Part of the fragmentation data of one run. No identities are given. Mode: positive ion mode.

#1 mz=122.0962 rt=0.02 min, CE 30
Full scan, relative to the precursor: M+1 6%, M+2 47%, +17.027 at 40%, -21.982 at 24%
99.8444 1
122.0965 100

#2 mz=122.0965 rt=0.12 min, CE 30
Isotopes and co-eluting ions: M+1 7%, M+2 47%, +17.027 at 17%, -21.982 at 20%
122.0966 100

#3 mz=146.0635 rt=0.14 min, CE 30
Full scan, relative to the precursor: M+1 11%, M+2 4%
63.3048 65
76.2301 65
80.2612 65
146.0618 100

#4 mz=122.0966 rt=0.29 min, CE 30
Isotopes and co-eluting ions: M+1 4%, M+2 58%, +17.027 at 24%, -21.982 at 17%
115.0767 1
122.0966 100

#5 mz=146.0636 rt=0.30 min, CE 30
55.0548 68
84.9888 64
86.9326 65
121.9666 94
146.0619 100

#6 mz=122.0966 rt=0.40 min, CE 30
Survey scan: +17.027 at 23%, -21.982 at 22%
107.0735 1
122.0965 100

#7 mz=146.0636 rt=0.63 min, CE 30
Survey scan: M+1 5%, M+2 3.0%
54.8962 80
67.7015 73
121.9662 89
137.6981 83
146.0608 100

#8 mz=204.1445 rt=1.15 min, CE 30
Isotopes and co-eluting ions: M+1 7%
51.0341 1
51.0371 1
116.1091 1
144.1040 13
204.1444 100

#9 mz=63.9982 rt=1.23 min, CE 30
64.0098 100
64.0291 50

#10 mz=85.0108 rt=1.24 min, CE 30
58.9407 1
59.0137 1
62.9751 1
85.0107 100

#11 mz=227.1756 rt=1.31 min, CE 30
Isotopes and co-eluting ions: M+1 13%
114.0915 100

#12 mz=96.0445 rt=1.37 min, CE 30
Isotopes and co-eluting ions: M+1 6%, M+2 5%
68.0496 3
96.0445 100

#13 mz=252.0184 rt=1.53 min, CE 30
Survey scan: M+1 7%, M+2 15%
84.0809 46
119.0526 3
160.0251 51
188.0200 100
252.0188 4

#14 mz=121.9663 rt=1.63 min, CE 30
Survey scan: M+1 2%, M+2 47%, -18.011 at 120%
79.0544 100
116.1333 64

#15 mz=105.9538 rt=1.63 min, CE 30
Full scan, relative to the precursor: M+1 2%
64.9275 100
105.9537 1

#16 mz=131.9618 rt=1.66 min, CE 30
61.9464 100
66.4078 88
93.7750 82
105.6151 100
107.5789 93

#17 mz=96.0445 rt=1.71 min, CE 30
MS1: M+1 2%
78.0340 2
96.0445 100

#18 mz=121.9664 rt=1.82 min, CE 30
79.0542 100
107.0731 82

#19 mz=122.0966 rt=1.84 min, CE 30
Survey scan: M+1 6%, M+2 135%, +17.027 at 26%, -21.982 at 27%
107.0732 1
122.0966 100

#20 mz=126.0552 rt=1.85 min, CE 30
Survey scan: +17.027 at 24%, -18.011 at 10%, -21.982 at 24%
108.0446 31
126.0553 100

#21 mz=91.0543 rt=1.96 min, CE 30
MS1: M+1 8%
65.0388 17
91.0543 100

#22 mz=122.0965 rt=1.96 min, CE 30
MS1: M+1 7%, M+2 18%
79.0543 1
122.0965 100

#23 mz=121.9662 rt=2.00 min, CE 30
57.9945 86
79.0542 87
79.9243 100
82.0528 97
87.9711 87

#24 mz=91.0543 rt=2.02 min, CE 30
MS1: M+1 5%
65.0388 15
91.0543 100

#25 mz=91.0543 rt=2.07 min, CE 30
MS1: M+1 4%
65.0388 14
91.0543 100

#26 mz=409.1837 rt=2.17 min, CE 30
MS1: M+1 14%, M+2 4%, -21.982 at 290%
203.0534 2
409.1833 100

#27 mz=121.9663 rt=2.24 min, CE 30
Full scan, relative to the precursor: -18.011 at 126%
79.0543 100
94.0652 47

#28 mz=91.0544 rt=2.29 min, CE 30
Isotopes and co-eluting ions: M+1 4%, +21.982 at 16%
65.0388 15
91.0543 100

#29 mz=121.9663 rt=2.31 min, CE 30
79.0542 100
94.0653 77
107.0729 70

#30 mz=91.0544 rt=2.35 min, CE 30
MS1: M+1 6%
65.0389 15
91.0544 100

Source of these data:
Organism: Arabidopsis thaliana
Instrument: Thermo Q Exactive HF hybrid Orbitrap
Material: plant tissue
Method: HILIC amide, positive mode
Data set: Arabidopsis Nit1 knockout metabolomics
